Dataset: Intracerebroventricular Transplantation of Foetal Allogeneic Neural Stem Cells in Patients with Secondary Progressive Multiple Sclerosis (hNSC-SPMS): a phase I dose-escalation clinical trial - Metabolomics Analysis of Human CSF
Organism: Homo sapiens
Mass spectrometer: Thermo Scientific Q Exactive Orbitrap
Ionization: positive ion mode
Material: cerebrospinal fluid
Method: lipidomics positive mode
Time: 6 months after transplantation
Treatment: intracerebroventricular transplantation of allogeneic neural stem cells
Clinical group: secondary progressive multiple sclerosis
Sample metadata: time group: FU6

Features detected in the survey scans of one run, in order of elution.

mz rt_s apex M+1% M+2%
273.0449 73 5.0e4 - -
521.1362 73 4.7e4 - -
632.1907 73 4.7e4 - -
128.1071 73 3.8e4 - -
163.0752 73 3.7e4 - -
313.2736 73 3.6e4 - -
140.9857 73 3.3e4 - -
262.1496 73 2.9e4 - -
435.0549 74 2.7e5 27 -
410.1135 74 2.1e5 - -
320.2558 74 1.3e5 - -
411.2501 74 1.2e5 - -
361.0072 74 1.1e5 - -
473.0811 74 9.8e4 - -
298.2741 74 9.4e4 - -
397.2925 74 9.0e4 - -
356.3271 74 7.0e4 - -
401.0748 74 6.8e4 - -
288.2531 74 5.0e4 - -
383.0470 74 4.6e4 - -
283.2628 74 3.7e4 - -
284.2948 74 3.6e4 - -
327.0947 74 2.8e4 - -
156.1019 74 2.7e4 - -
373.2945 75 2.5e5 - -
390.3208 75 1.2e5 - -
358.3028 75 4.1e4 - -
403.2322 75 3.2e4 - -
485.2727 75 3.1e4 - -
611.1667 75 3.1e4 - -
154.0974 75 2.8e4 - -
431.3478 77 8.4e4 - -
322.9896 77 4.6e4 - -
200.0230 77 3.7e4 - -
218.1064 77 3.7e4 - -
366.3000 78 6.3e4 - -
269.2473 78 5.5e4 - -
404.9927 78 5.1e4 - -
202.1287 78 3.8e4 - -
671.2175 78 3.8e4 - -
330.0086 78 3.5e4 - -
284.9722 78 3.5e4 - -
324.2898 78 3.4e4 - -
218.0324 78 2.0e4 - -
249.1847 79 5.0e4 - -
274.2739 79 3.8e4 - -
331.0039 79 3.4e4 - -
286.9964 79 3.1e4 - -
346.1258 79 2.8e4 - -
158.9724 79 2.7e4 - -
201.0970 79 2.2e4 - -
431.0036 80 3.2e4 - -
143.0356 80 2.2e4 - -
527.3195 80 2.0e4 - -
367.0701 82 5.7e4 - -
313.1433 82 4.7e4 - -
305.1091 82 2.9e4 - -
471.0182 82 2.0e4 - -
241.0858 83 1.5e5 - -
496.3394 83 1.3e5 - -
486.0945 83 7.8e4 - -
200.2008 83 7.1e4 - -
228.2321 83 6.2e4 - -
426.3684 83 5.7e4 - -
354.3111 83 5.7e4 - -
390.2975 83 5.4e4 - -
596.2021 83 5.0e4 - -
368.3157 83 4.9e4 - -
198.9889 83 3.6e4 - -
523.0973 83 2.9e4 - -
267.1715 83 2.9e4 - -
281.9517 83 2.8e4 - -
225.1596 83 2.5e4 - -
596.2236 83 2.5e4 - -
149.0233 84 1.7e5 - -
296.2584 84 1.5e5 19 -
301.1406 84 1.5e5 - -
205.0859 84 8.5e4 - -
279.2318 84 6.4e4 - -
209.0808 84 5.0e4 - -
204.9932 84 3.1e4 - -
361.1014 84 3.1e4 - -
202.0559 84 3.0e4 - -
290.2687 84 3.0e4 - -
171.1127 84 2.1e4 - -
539.1278 86 9.4e4 - -
278.2477 86 5.8e4 - -
479.3193 86 5.3e4 - -
377.1957 86 3.9e4 - -
351.3088 86 3.4e4 - -
175.0641 86 2.2e4 - -
561.1102 87 2.3e5 45 26
522.3551 87 1.3e5 - -
265.1680 87 3.0e4 - -
260.0802 87 2.9e4 - -
521.1177 88 2.2e5 40 24
447.0989 88 1.8e5 - -
487.0922 88 1.5e5 39 31
597.1803 88 1.4e5 42 -
577.0841 88 8.9e4 - -
465.1096 88 5.9e4 - -
503.0656 88 5.5e4 - -
670.2174 88 5.1e4 - -
434.0763 88 4.0e4 - -
334.3101 88 4.0e4 - -
482.1358 88 3.9e4 - -
319.0549 88 3.2e4 - -
198.2044 88 2.9e4 - -
347.1212 88 2.9e4 - -
474.2677 88 2.3e4 - -
618.1004 89 1.7e5 - -
385.2430 89 1.7e5 - -
303.2525 89 1.4e5 - -
595.2020 89 1.1e5 - -
348.2891 89 8.3e4 - -
539.1465 89 7.1e4 - -
442.3635 89 5.9e4 - -
303.0771 89 4.7e4 - -
158.0488 89 4.1e4 - -
489.2249 89 4.0e4 - -
204.1165 89 3.4e4 - -
471.2139 89 2.7e4 - -
158.1174 89 2.5e4 - -
206.1750 89 2.4e4 - -
376.3184 91 2.5e5 - -
133.0124 92 1.6e5 - -
633.1512 92 1.2e5 - -
170.1175 92 9.0e4 - -
448.0993 92 8.7e4 - -
319.2991 92 7.7e4 - -
243.0709 93 2.7e5 - -
545.1201 93 2.6e5 55 -
511.1861 93 2.1e5 - -
125.1003 93 1.9e5 - -
344.0873 93 1.4e5 - -
345.0670 93 1.3e5 - -
248.9878 93 1.3e5 - -
523.0675 93 1.2e5 - -
401.0751 93 1.2e5 - -
371.3012 93 1.2e5 - -
159.0327 93 1.2e5 - -
147.0624 93 1.0e5 - -
178.4752 93 8.7e4 - -
206.0440 93 8.7e4 - -
247.0118 93 7.3e4 - -
325.0229 93 6.7e4 - -
438.3785 93 6.5e4 - -
482.4044 93 6.4e4 - -
705.2110 93 6.2e4 - -
342.9973 93 5.2e4 - -
146.1174 93 2.8e4 - -
153.0032 94 2.7e5 - -
192.9793 94 2.7e5 - -
230.9806 94 2.6e5 - -
357.2997 94 2.5e5 25 -
177.1253 94 2.3e5 - -
193.0501 94 2.3e5 - -
170.0340 94 2.2e5 - -
308.0255 94 2.2e5 - -
287.0966 94 2.1e5 - -
374.3022 94 2.0e5 - -
288.0784 94 2.0e5 - -
252.1482 94 1.9e5 - -
253.0161 94 1.8e5 - -
253.9963 94 1.5e5 - -
268.0888 94 1.3e5 - -
134.6394 94 1.3e5 - -
267.9977 94 1.3e5 - -
234.0067 94 1.2e5 - -
286.0088 94 1.2e5 - -
339.2888 94 1.1e5 - -
235.1177 94 1.1e5 - -
329.0351 94 1.1e5 - -
291.0558 94 1.0e5 - -
176.9848 94 1.0e5 - -
438.6135 94 9.9e4 - -
272.0474 94 7.2e4 - -
417.0329 94 6.6e4 - -
324.9858 94 6.5e4 - -
150.7313 94 5.9e4 - -
268.0341 94 5.9e4 - -
273.0269 94 5.3e4 - -
339.0383 94 5.1e4 - -
286.0989 95 2.7e5 - -
265.0891 95 2.1e5 - -
210.0106 95 1.6e5 - -
270.0681 95 1.5e5 - -
289.0760 95 1.5e5 - -
271.0653 95 1.4e5 - -
254.0139 95 1.3e5 - -
291.0378 95 1.1e5 - -
255.1075 95 1.1e5 - -
345.1019 95 9.7e4 - -
194.0704 95 8.7e4 - -
339.0925 95 8.5e4 - -
295.1753 95 7.5e4 - -
255.2315 95 5.1e4 - -
308.1162 95 4.8e4 - -
263.2367 97 2.2e5 - -
357.0493 97 2.1e5 28 -
